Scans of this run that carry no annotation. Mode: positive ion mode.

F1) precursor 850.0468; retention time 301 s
(195.1419 11)
(245.1203 10)
(280.1773 10)
(409.2267 10)
(514.2416 13)
(543.6674 13)
(559.2136 12)
(590.1509 9)
(619.0491 10)
(683.2701 9)
(731.4044 10)
(765.3039 10)
(808.0056 100)
(808.9941 11)

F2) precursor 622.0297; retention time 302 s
(184.0729 24)
(223.0953 18)
(261.1297 17)
(285.1840 17)
(328.1558 26)
(363.0692 16)
(365.2313 16)
(367.1565 14)
(382.2079 17)
(400.2734 15)
(474.4944 21)
(533.2313 15)
(558.0067 21)
(622.0321 100)

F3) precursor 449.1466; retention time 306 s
(213.0909 18)
(219.0616 14)
(227.0458 17)
(227.1528 17)
(253.1545 10)
(264.8896 16)
(281.1004 11)
(337.0240 100)
(338.0345 12)
(339.1932 14)
(393.0836 64)
(394.0851 22)
(395.1943 13)
(398.0468 13)

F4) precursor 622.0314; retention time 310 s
(215.1178 8)
(219.1758 8)
(289.1021 9)
(363.1454 9)
(374.1745 8)
(377.1656 10)
(410.2623 8)
(411.1461 10)
(419.2478 9)
(474.2158 8)
(503.1862 9)
(563.1432 12)
(620.3676 8)
(622.0283 100)

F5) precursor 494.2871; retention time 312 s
(239.1724 15)
(244.2130 10)
(274.8746 11)
(279.1657 12)
(283.1164 10)
(304.2751 18)
(331.2367 13)
(335.2563 100)
(336.2614 29)
(347.0014 10)
(350.1401 11)
(379.2238 14)
(381.1265 10)
(443.2794 10)

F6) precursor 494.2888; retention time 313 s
(189.0898 42)
(230.1570 50)
(231.1406 46)
(269.0108 43)
(286.0604 56)
(304.2642 64)
(313.2522 43)
(335.2576 100)
(341.2481 40)
(349.0633 50)
(355.2598 41)
(377.2749 61)
(395.2900 87)
(448.2157 41)

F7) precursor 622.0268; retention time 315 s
(247.0583 16)
(331.9511 14)
(363.1580 9)
(391.6726 9)
(428.2236 11)
(457.9839 10)
(478.0858 9)
(502.1330 9)
(522.2270 10)
(558.0054 11)
(563.2422 10)
(563.3575 9)
(605.2292 9)
(622.0241 100)

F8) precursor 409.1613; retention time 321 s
(184.0751 11)
(198.1542 8)
(208.0509 9)
(217.0399 7)
(241.1286 12)
(257.0985 10)
(259.2271 8)
(321.0120 12)
(326.1390 7)
(327.8614 8)
(335.0734 8)
(371.2384 10)
(395.1829 9)
(409.1646 100)

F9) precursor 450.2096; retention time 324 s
(173.1240 15)
(188.1435 62)
(210.1279 21)
(248.1652 16)
(262.8763 16)
(266.0402 14)
(275.1681 14)
(295.1548 14)
(330.1619 18)
(337.2486 16)
(362.1869 15)
(390.1853 100)
(413.2406 15)
(450.2079 63)

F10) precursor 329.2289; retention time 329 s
(185.1398 21)
(193.1013 11)
(237.1692 11)
(241.1229 11)
(246.1241 11)
(255.0741 15)
(264.9114 14)
(279.0135 11)
(279.0724 25)
(282.1917 10)
(311.2379 12)
(313.2056 16)
(314.2234 7)
(329.2319 100)

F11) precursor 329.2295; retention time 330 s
(188.9352 7)
(190.1236 8)
(198.0765 6)
(215.1771 6)
(237.1278 7)
(239.0556 8)
(239.1030 6)
(262.0582 11)
(270.2001 6)
(281.1991 10)
(282.1921 11)
(291.2031 10)
(316.1836 7)
(329.2332 100)

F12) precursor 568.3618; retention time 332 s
(181.1086 20)
(184.0741 100)
(203.0657 18)
(225.0865 20)
(261.2330 18)
(297.1986 19)
(348.1400 19)
(351.1619 18)
(485.2250 18)
(494.9788 17)
(497.2561 17)
(512.3507 18)
(517.1335 17)
(537.2079 20)

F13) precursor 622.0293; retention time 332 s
(198.1324 28)
(281.1357 23)
(282.1417 18)
(286.1707 22)
(331.9573 17)
(381.2343 18)
(413.8914 20)
(473.1620 20)
(477.9934 19)
(478.9952 17)
(527.2502 19)
(558.0426 19)
(618.3712 18)
(622.0371 100)

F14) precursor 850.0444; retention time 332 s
(269.0857 17)
(275.1980 18)
(292.8386 15)
(335.2019 14)
(339.0540 17)
(345.1734 14)
(380.1770 16)
(386.9399 14)
(607.7156 15)
(609.1658 13)
(704.9984 14)
(808.0025 100)
(808.9982 15)
(809.2899 13)

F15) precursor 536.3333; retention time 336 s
(181.1225 11)
(184.0733 100)
(184.1116 13)
(239.0696 12)
(250.0986 10)
(261.2147 9)
(263.2349 11)
(269.0740 11)
(355.1366 10)
(403.2058 10)
(443.2472 14)
(490.3048 9)
(502.1877 12)
(533.3171 10)

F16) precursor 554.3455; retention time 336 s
(184.0726 100)
(184.1066 14)
(185.0714 14)
(225.0415 12)
(239.0927 26)
(270.1517 16)
(271.0547 16)
(326.1563 15)
(332.6570 14)
(370.2072 12)
(380.1581 17)
(426.7092 13)
(484.1139 18)
(538.2130 15)

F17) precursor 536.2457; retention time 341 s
(173.0928 8)
(184.0752 32)
(214.1587 30)
(236.1348 8)
(356.1818 10)
(383.0305 11)
(402.0060 8)
(416.2014 57)
(418.2086 9)
(476.2203 100)
(477.2295 28)
(478.2202 7)
(479.3239 8)
(536.2466 58)

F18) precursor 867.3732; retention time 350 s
(437.1935 9)
(453.1671 100)
(454.1713 24)
(455.1706 11)

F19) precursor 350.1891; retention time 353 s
(106.0304 17)
(211.1485 14)
(247.1351 15)
(259.1357 17)
(259.2269 26)
(272.1451 14)
(274.2234 13)
(277.1820 13)
(285.1049 12)
(313.1958 13)
(317.2032 17)
(331.2144 22)
(344.0916 15)
(350.1929 100)

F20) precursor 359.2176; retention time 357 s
(195.1156 43)
(200.1472 52)
(233.1552 79)
(297.1987 42)
(299.1539 100)
(321.1404 46)
(325.2222 50)
(326.1165 32)
(339.2311 72)
(341.2083 53)
(343.1903 43)
(343.2383 42)
(350.0168 43)
(357.2063 77)

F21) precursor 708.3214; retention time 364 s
(184.0728 28)
(229.1369 7)
(266.1880 25)
(313.2605 7)
(327.2139 8)
(336.2209 7)
(337.1062 17)
(391.0515 7)
(394.2114 8)
(588.2706 23)
(648.3007 68)
(649.3000 10)
(650.3088 9)
(708.3235 100)

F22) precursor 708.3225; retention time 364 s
(184.0793 9)
(184.1263 6)
(266.1906 15)
(267.1973 7)
(326.2097 7)
(337.1015 10)
(381.1227 13)
(479.3025 7)
(498.2970 6)
(588.2855 12)
(648.2975 65)
(649.3033 35)
(650.3069 12)
(708.3200 100)

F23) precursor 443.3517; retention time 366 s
(175.1166 29)
(183.1243 20)
(191.1087 34)
(199.1088 26)
(215.1483 21)
(261.2189 25)
(285.1879 100)
(286.1896 40)
(287.2006 37)
(288.2029 21)
(297.2228 27)
(367.1698 20)
(425.3432 31)
(443.3546 66)

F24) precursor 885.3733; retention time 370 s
(339.2081 9)
(395.3199 10)
(426.2740 10)
(430.2542 9)
(506.7242 12)
(591.2799 11)
(593.5861 13)
(611.0447 9)
(633.1913 9)
(825.3688 26)
(826.3481 18)
(827.3936 9)
(883.5103 11)
(885.3708 100)

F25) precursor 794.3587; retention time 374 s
(184.0727 10)
(289.1516 6)
(292.2055 14)
(317.2368 5)
(338.2978 6)
(368.0205 6)
(412.2375 8)
(509.9942 7)
(615.2888 7)
(674.3067 14)
(675.3146 6)
(734.3329 35)
(735.3363 23)
(794.3541 100)

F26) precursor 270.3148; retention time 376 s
(227.0508 4)
(237.1155 2)
(255.0888 2)
(255.2981 2)
(270.3172 100)

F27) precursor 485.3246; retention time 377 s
(185.1367 20)
(189.0924 18)
(221.1445 13)
(231.1693 12)
(268.9194 12)
(299.2625 13)
(324.2539 16)
(400.3362 12)
(409.3126 14)
(445.2314 12)
(456.3370 13)
(465.2784 13)
(483.2751 14)
(485.3211 100)

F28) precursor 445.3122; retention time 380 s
(198.1129 4)
(215.9858 4)
(217.1951 4)
(233.1930 4)
(269.0331 4)
(285.1386 4)
(312.0933 4)
(334.0078 4)
(356.3059 4)
(362.1909 29)
(363.1885 20)
(423.1701 7)
(443.3460 4)
(445.3119 100)

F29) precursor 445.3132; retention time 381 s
(184.0830 2)
(187.1488 7)
(191.1397 2)
(219.1442 3)
(245.0037 2)
(283.0820 2)
(289.1436 2)
(362.1893 38)
(363.1950 13)
(373.2694 2)
(387.2035 2)
(438.2429 2)
(443.3510 3)
(445.3115 100)

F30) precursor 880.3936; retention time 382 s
(184.0751 12)
(209.1494 4)
(211.1117 5)
(378.2437 4)
(431.8294 5)
(510.1634 5)
(535.3279 7)
(573.7311 5)
(583.1325 4)
(641.2990 4)
(707.7641 4)
(820.3746 17)
(821.3873 7)
(880.3948 100)

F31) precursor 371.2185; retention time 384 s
(190.1310 15)
(201.1260 14)
(207.9192 13)
(221.0793 15)
(237.0432 13)
(247.2384 12)
(256.2124 12)
(263.0759 14)
(266.0601 72)
(297.0355 13)
(307.1509 16)
(328.2401 12)
(353.2367 19)
(371.2213 100)

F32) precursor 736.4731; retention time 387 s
(184.0724 100)
(185.0768 20)
(243.1397 10)
(285.2632 9)
(320.1926 9)
(334.7644 9)
(340.1082 9)
(416.6646 11)
(474.3838 13)
(535.3047 9)
(672.4161 11)
(677.3671 9)
(686.4395 28)
(687.4359 9)

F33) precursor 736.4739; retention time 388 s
(174.0614 11)
(184.0729 100)
(371.1281 13)
(435.1719 9)
(442.1515 10)
(448.7849 10)
(511.3289 10)
(553.0587 12)
(589.4155 10)
(619.3062 13)
(623.2914 13)
(661.3313 11)
(686.4422 10)
(718.4197 10)

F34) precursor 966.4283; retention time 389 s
(305.1355 7)
(480.8886 8)
(499.3657 7)
(538.6464 7)
(576.5081 7)
(846.3842 9)
(887.3103 7)
(906.4154 25)
(907.4235 19)
(908.4158 11)
(930.9908 7)
(963.4786 9)
(964.5223 7)
(966.4312 100)

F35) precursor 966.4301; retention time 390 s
(204.1063 9)
(225.0921 6)
(385.3512 7)
(455.9675 7)
(528.1428 7)
(602.1160 9)
(662.2433 7)
(711.3268 7)
(790.3150 7)
(906.4017 19)
(907.4199 16)
(921.9931 6)
(934.4338 6)
(966.4299 100)

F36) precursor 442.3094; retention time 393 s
(183.1185 6)
(184.0739 5)
(189.1648 5)
(201.1264 5)
(213.0904 5)
(251.1924 5)
(257.1572 5)
(265.1597 100)
(266.1589 14)
(271.1035 7)
(343.2057 44)
(344.2004 9)
(362.1892 10)
(420.1795 5)

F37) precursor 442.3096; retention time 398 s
(170.9323 5)
(187.1215 5)
(208.1305 5)
(226.1438 5)
(249.1352 5)
(251.0925 5)
(265.1577 100)
(266.1640 34)
(316.1048 5)
(343.2065 81)
(344.2082 18)
(362.2011 9)
(365.1872 5)
(425.3364 5)

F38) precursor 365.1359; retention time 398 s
(168.0846 18)
(213.1151 13)
(215.0873 15)
(233.1146 12)
(243.1025 14)
(244.1112 10)
(245.1137 10)
(257.1330 14)
(261.1618 10)
(267.1508 13)
(301.2165 13)
(362.1920 12)
(363.1915 100)
(365.1375 16)

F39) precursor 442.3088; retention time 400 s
(225.1111 7)
(236.1497 7)
(265.1583 100)
(266.1608 9)
(285.0965 8)
(310.9653 8)
(315.1693 7)
(317.7496 7)
(341.2057 7)
(343.0852 9)
(343.2019 22)
(344.2035 11)
(365.1461 7)
(419.1964 8)

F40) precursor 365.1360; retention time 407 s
(191.1136 10)
(199.0649 12)
(221.1327 10)
(231.1285 13)
(243.0906 10)
(245.1539 13)
(255.2092 62)
(256.2089 10)
(257.2245 10)
(273.2212 22)
(284.2940 10)
(301.2113 15)
(335.2505 10)
(365.1384 100)

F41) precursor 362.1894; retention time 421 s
(202.1085 3)
(213.0723 5)
(228.1006 5)
(231.1010 3)
(235.0707 3)
(237.1756 4)
(244.1153 5)
(245.1128 6)
(246.1259 9)
(246.9194 4)
(247.1342 3)
(270.1207 4)
(302.2174 4)
(362.1903 100)

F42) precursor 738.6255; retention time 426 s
(251.1957 7)
(253.2154 11)
(307.1409 8)
(314.2766 8)
(353.2685 8)
(394.2484 9)
(439.1588 8)
(474.3775 39)
(482.3911 12)
(500.3925 11)
(641.3723 9)
(674.6028 8)
(736.4500 10)
(738.6220 100)

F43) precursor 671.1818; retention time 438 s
(184.0836 20)
(447.1187 14)
(548.1066 19)
(550.1314 19)
(575.3383 14)
(593.1550 100)
(594.1595 40)
(595.1504 71)
(596.1563 57)
(597.1501 19)
(653.1877 18)
(654.1779 13)
(656.1866 14)
(667.4323 25)

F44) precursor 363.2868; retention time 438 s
(174.1337 11)
(190.8531 9)
(205.0894 14)
(217.0868 18)
(219.1478 9)
(234.0918 100)
(248.1098 25)
(249.1170 9)
(270.1223 12)
(275.1179 12)
(280.1620 19)
(288.1870 11)
(297.0426 12)
(363.2893 25)

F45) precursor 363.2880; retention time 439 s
(217.0919 11)
(232.1140 14)
(234.0910 100)
(235.0960 32)
(248.1043 33)
(258.1228 6)
(268.2074 9)
(270.1314 7)
(271.1134 6)
(321.2099 10)
(322.8940 7)
(324.3870 6)
(357.2296 6)
(363.2906 22)

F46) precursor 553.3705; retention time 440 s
(197.1314 6)
(219.1364 6)
(224.0494 8)
(231.1483 5)
(282.0489 6)
(298.1635 6)
(321.0047 6)
(363.2113 6)
(374.1644 7)
(491.1820 6)
(492.2830 6)
(495.4216 6)
(551.3597 15)
(553.3708 100)

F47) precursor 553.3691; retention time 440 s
(179.1030 14)
(183.1403 14)
(208.1059 14)
(236.9578 12)
(263.1946 11)
(298.1668 21)
(320.3631 11)
(321.2103 11)
(447.0736 13)
(466.2935 11)
(493.2832 12)
(535.0445 15)
(551.3566 46)
(553.3717 100)

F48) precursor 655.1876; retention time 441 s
(184.0742 7)
(284.1612 6)
(493.0941 8)
(522.1292 8)
(524.1308 6)
(595.1683 100)
(596.1717 45)
(597.1640 71)
(598.1731 19)
(599.1608 31)
(626.1507 30)
(628.1591 14)
(653.4100 8)
(655.1837 15)

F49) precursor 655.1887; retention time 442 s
(243.9195 13)
(254.1169 13)
(317.2089 14)
(493.0994 28)
(595.1630 100)
(595.3228 13)
(596.1705 54)
(597.1628 70)
(598.1593 14)
(599.1637 34)
(626.1522 30)
(627.1474 24)
(652.4089 14)
(653.4432 15)

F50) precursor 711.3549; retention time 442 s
(189.0943 33)
(217.1228 100)
(218.1251 37)
(277.1477 36)
(295.1475 35)
(311.1523 20)
(397.1786 27)
(467.3726 26)
(520.6874 24)
(533.2828 22)
(539.2156 22)
(651.3287 46)
(708.5092 26)
(711.3508 84)

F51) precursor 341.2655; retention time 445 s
(171.0602 8)
(182.8250 3)
(244.0164 7)
(245.1790 6)
(258.1812 7)
(259.1906 10)
(265.1633 14)
(266.1570 8)
(283.2420 6)
(307.3145 7)
(339.2167 9)
(341.2642 100)

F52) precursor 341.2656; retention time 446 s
(183.1306 7)
(187.1089 14)
(203.1747 10)
(223.1131 10)
(229.1086 10)
(243.1143 9)
(245.1335 10)
(280.1846 5)
(282.3105 5)
(298.9533 8)
(341.2656 100)

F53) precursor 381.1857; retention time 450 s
(219.1287 13)
(228.0982 15)
(229.0988 100)
(230.1064 13)
(234.0977 17)
(245.0937 12)
(247.1154 29)
(262.1471 11)
(268.9961 14)
(273.0554 14)
(323.2344 11)
(343.2232 11)
(345.2815 13)
(379.2251 22)

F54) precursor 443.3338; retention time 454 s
(196.1260 7)
(197.1322 7)
(205.0913 8)
(215.1832 11)
(236.1012 11)
(245.1914 7)
(281.1515 7)
(283.2533 7)
(294.3137 8)
(325.0585 7)
(349.1939 7)
(364.1285 7)
(441.2029 7)
(443.3332 100)

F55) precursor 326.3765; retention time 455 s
(186.2174 5)
(187.2187 9)
(221.0967 5)
(228.8952 7)
(233.0672 8)
(237.0745 7)
(258.8633 5)
(261.1313 5)
(261.2589 5)
(269.1624 5)
(297.2077 7)
(310.2980 6)
(326.3750 100)

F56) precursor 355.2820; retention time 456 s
(179.0757 11)
(209.0488 14)
(231.0517 10)
(244.1241 19)
(255.8749 14)
(308.1202 13)
(333.1270 10)
(336.3315 12)
(353.3240 8)
(355.2818 100)

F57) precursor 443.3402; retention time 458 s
(185.1290 70)
(201.1767 64)
(209.1173 84)
(212.0735 62)
(216.1433 75)
(227.1471 60)
(230.0870 80)
(239.1819 63)
(247.0856 100)
(255.1748 64)
(375.1374 66)
(377.1504 80)
(423.3190 71)
(426.3085 70)

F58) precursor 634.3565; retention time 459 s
(215.1467 16)
(279.1739 20)
(327.1290 15)
(338.1924 24)
(462.2061 20)
(514.3084 20)
(555.2133 14)
(574.3417 82)
(575.3344 23)
(577.2362 22)
(577.2709 15)
(605.2396 19)
(631.4163 20)
(634.3613 100)

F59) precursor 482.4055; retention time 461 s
(221.1174 16)
(229.0945 22)
(244.1105 27)
(245.1181 29)
(281.0765 22)
(284.1966 25)
(290.1607 16)
(298.0867 16)
(441.1149 18)
(467.3158 17)
(479.2597 16)
(480.2631 100)
(480.3590 19)
(482.3985 15)

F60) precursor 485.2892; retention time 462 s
(186.0971 69)
(187.1614 72)
(190.1279 100)
(193.0837 71)
(238.1403 73)
(249.1115 64)
(271.2312 75)
(291.2723 66)
(299.2336 60)
(313.2414 64)
(344.1132 99)
(419.3237 82)
(482.2789 60)
(483.2988 79)

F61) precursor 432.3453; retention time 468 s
(171.1242 13)
(199.1476 21)
(202.1061 10)
(255.2089 100)
(257.2224 12)
(258.2352 17)
(287.2307 10)
(289.2462 13)
(331.2108 9)
(392.2338 10)
(397.3495 11)
(401.2160 9)
(416.2450 9)
(432.3402 58)

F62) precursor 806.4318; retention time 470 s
(184.0719 10)
(187.1097 9)
(279.2236 14)
(293.1964 11)
(299.1194 10)
(303.0796 10)
(307.1543 9)
(383.0276 9)
(491.3728 18)
(515.2573 12)
(686.3839 18)
(746.4055 60)
(747.4197 11)
(806.4313 100)

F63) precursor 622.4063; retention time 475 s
(239.0929 24)
(278.1093 26)
(331.1307 24)
(334.1383 77)
(335.2529 30)
(336.2645 38)
(352.1513 100)
(353.1525 27)
(540.0036 25)
(545.2558 37)
(552.2748 41)
(581.2701 24)
(590.3777 31)
(606.2819 28)

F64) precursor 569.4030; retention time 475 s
(195.0965 8)
(256.2610 10)
(257.2649 8)
(298.1707 10)
(324.1024 7)
(336.2746 8)
(337.2055 8)
(353.1927 7)
(355.1114 8)
(417.3285 8)
(433.2017 8)
(513.3167 10)
(566.6253 8)
(569.4016 100)

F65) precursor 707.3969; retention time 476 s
(184.0741 4)
(210.9639 1)
(229.1420 2)
(249.0153 2)
(299.2943 1)
(307.2326 2)
(348.2918 1)
(381.1398 1)
(488.3472 1)
(491.2499 1)
(526.6757 2)
(705.4457 2)
(705.4898 3)
(707.3972 100)

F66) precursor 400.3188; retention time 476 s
(184.0717 18)
(184.1364 14)
(205.1945 14)
(217.1517 5)
(259.2200 17)
(262.2569 10)
(279.2285 11)
(293.0804 5)
(311.3072 13)
(353.2404 11)
(370.1576 9)
(398.2548 10)
(400.3177 100)

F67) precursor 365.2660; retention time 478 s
(178.0784 11)
(195.1037 13)
(203.0858 13)
(203.1424 15)
(205.1058 12)
(216.0874 13)
(231.1127 14)
(261.0869 13)
(273.1248 11)
(279.2083 9)
(284.2906 11)
(302.1907 8)
(345.2189 17)
(365.2658 100)

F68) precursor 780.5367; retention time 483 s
(184.0774 17)
(277.2168 18)
(315.2303 22)
(436.2788 15)
(467.3698 100)
(468.3789 40)
(521.4151 27)
(589.4825 40)
(590.3795 26)
(590.4826 24)
(591.4027 15)
(630.4088 36)
(631.4205 30)
(778.5811 15)

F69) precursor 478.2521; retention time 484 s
(182.0500 1)
(208.1455 1)
(244.1128 7)
(245.1201 1)
(245.2302 1)
(246.1241 5)
(257.1201 1)
(268.1237 2)
(351.1891 1)
(364.1782 2)
(375.2924 2)
(419.3266 1)
(425.3418 2)
(478.2524 100)

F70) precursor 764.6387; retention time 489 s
(177.1616 6)
(184.0754 8)
(217.2027 5)
(279.1747 7)
(311.2983 6)
(373.1972 5)
(459.2998 6)
(498.3757 11)
(499.3747 11)
(500.3911 10)
(502.4420 6)
(546.4948 8)
(577.5216 6)
(764.6388 100)

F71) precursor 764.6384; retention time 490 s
(175.1428 6)
(227.1229 6)
(251.1939 6)
(313.2737 7)
(348.3018 6)
(356.1498 7)
(356.6848 6)
(500.3961 22)
(502.4122 8)
(571.4554 10)
(577.5148 14)
(589.5214 7)
(675.5359 9)
(764.6407 100)

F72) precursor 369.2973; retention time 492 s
(178.0865 7)
(203.1394 15)
(218.1977 7)
(219.1737 100)
(220.1927 5)
(253.0991 5)
(271.0343 9)
(322.3162 6)
(324.3406 7)
(351.1907 9)
(369.2978 58)

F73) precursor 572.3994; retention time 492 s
(210.0779 20)
(266.1343 100)
(306.1337 26)
(313.2043 40)
(319.1973 25)
(368.3497 28)
(369.3543 41)
(371.2360 30)
(389.2488 39)
(445.2747 26)
(447.2930 44)
(505.3402 38)
(569.4229 26)
(569.4712 32)

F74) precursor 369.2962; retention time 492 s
(176.1472 8)
(181.1839 11)
(200.1584 13)
(204.1465 9)
(219.1368 7)
(219.1750 19)
(228.1145 18)
(255.1671 8)
(260.1219 13)
(285.2909 10)
(309.2163 8)
(329.0648 7)
(329.1833 9)
(369.2965 100)

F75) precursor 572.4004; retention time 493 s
(191.1775 17)
(197.1285 18)
(205.0837 18)
(216.0676 19)
(266.1366 51)
(301.2134 17)
(331.2097 21)
(369.3518 100)
(370.3618 17)
(389.2567 31)
(447.2871 56)
(448.3215 18)
(506.3395 18)
(556.4218 17)

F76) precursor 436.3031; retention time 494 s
(184.1181 14)
(203.1783 21)
(205.1989 13)
(249.1623 13)
(252.1537 16)
(259.2390 15)
(296.1877 19)
(324.1751 35)
(325.1770 29)
(333.2676 14)
(393.1653 14)
(403.3324 17)
(433.8763 16)
(436.3003 100)

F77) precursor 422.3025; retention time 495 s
(285.1828 2)
(298.9994 2)
(348.2130 2)
(403.3166 2)
(404.2918 51)
(404.3365 3)
(405.2957 15)
(406.2953 2)
(420.3693 2)
(422.3026 100)

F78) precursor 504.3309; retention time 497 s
(199.0998 13)
(208.1545 12)
(222.1368 12)
(223.1472 19)
(229.1946 13)
(236.1200 12)
(339.2125 13)
(392.2060 19)
(393.2066 14)
(423.2765 11)
(444.3113 13)
(448.3478 15)
(501.3112 17)
(504.3309 100)

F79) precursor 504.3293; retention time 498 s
(179.0683 12)
(198.0818 26)
(208.1287 16)
(223.1409 14)
(227.1136 13)
(236.1249 15)
(238.1334 18)
(256.1090 14)
(334.3352 16)
(390.1810 13)
(392.2051 60)
(393.2064 31)
(501.3663 14)
(504.3246 100)

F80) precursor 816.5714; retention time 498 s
(184.0725 100)
(184.1202 6)
(185.0789 11)
(213.1254 5)
(421.2132 5)
(643.2444 6)
(754.4651 5)
(757.5354 5)
(798.5623 12)
(800.4951 5)
(813.5641 6)
(814.5335 5)
(814.5806 6)
(816.5628 7)

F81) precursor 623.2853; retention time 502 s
(531.2326 31)
(533.2484 17)
(536.2365 17)
(549.2519 34)
(559.2407 29)
(561.2548 61)
(562.2620 20)
(591.2608 30)
(593.2825 28)
(594.2856 15)
(621.2752 100)
(621.4069 27)
(621.4357 25)
(623.2902 56)

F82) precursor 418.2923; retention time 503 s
(202.1026 7)
(206.1160 11)
(228.1181 10)
(251.1443 8)
(256.1620 14)
(286.2881 7)
(306.1637 20)
(335.1788 6)
(337.1834 15)
(362.2237 8)
(376.2759 7)
(404.1447 9)
(415.4124 13)
(418.2897 100)

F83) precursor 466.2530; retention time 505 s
(187.0564 7)
(195.0660 7)
(218.0958 8)
(219.1341 6)
(222.1531 6)
(230.1643 7)
(233.1184 8)
(244.0518 8)
(273.0955 6)
(381.2836 8)
(405.2947 7)
(447.3402 12)
(448.2311 6)
(466.2540 100)

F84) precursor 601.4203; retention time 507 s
(193.0846 49)
(237.0848 33)
(239.0996 32)
(279.2281 38)
(363.2703 33)
(379.7489 33)
(389.2470 62)
(390.2483 41)
(409.2701 57)
(505.3268 35)
(506.3509 37)
(543.3696 100)
(597.4388 46)
(599.3917 33)

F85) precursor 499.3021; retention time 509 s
(223.0867 2)
(223.1131 2)
(236.1333 2)
(327.2709 2)
(335.2191 12)
(346.1762 2)
(361.2615 2)
(381.3178 3)
(387.2178 2)
(483.3508 3)
(484.3500 2)
(497.2523 2)
(497.3578 2)
(499.3012 100)

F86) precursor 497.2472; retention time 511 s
(193.0998 7)
(203.0803 7)
(217.1020 18)
(219.1169 83)
(220.1191 14)
(225.1225 12)
(229.1001 100)
(230.1063 18)
(231.1393 9)
(247.1115 72)
(299.1986 12)
(300.2007 8)
(335.2173 7)
(494.2800 18)

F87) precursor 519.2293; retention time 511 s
(173.0596 4)
(222.0971 6)
(240.1592 6)
(248.1283 4)
(263.1615 5)
(299.0588 5)
(300.0561 5)
(303.1690 14)
(326.9667 8)
(405.2338 14)
(428.3597 5)
(504.1656 4)
(517.3541 14)
(519.2302 100)

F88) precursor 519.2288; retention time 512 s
(221.1288 5)
(247.1066 15)
(263.2509 6)
(287.1654 5)
(291.2014 5)
(303.1534 5)
(304.1711 5)
(305.1171 7)
(327.2352 5)
(381.3623 6)
(456.3104 9)
(517.3596 11)
(517.5356 5)
(519.2305 100)

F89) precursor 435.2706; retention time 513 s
(167.9940 32)
(185.1392 10)
(208.2196 10)
(216.0027 11)
(231.1729 10)
(232.0434 12)
(242.1216 11)
(247.0081 11)
(312.1899 17)
(323.1446 30)
(379.2615 9)
(416.1524 14)
(418.1638 16)
(435.2712 100)

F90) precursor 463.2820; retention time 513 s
(178.0683 10)
(185.0944 10)
(265.1506 10)
(284.0080 14)
(301.2859 11)
(355.2274 50)
(356.2281 15)
(379.0030 12)
(381.2882 12)
(381.3483 12)
(415.3382 11)
(461.3164 23)
(461.4431 12)
(463.2874 100)

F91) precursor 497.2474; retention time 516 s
(178.1037 13)
(203.0825 14)
(219.1123 21)
(221.1362 14)
(229.0982 23)
(231.1171 17)
(244.1221 13)
(371.7863 13)
(388.2161 12)
(461.1988 13)
(494.2812 100)
(495.2871 83)
(495.3562 32)
(495.5284 16)

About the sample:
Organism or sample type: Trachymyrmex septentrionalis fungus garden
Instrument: maXis
Study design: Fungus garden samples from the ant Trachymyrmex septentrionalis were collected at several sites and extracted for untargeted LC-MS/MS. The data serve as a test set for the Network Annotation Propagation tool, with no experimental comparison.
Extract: dichloromethane/methanol
Method: C18 reversed phase, ESI, maXis Q-TOF
Material: fungus garden
Data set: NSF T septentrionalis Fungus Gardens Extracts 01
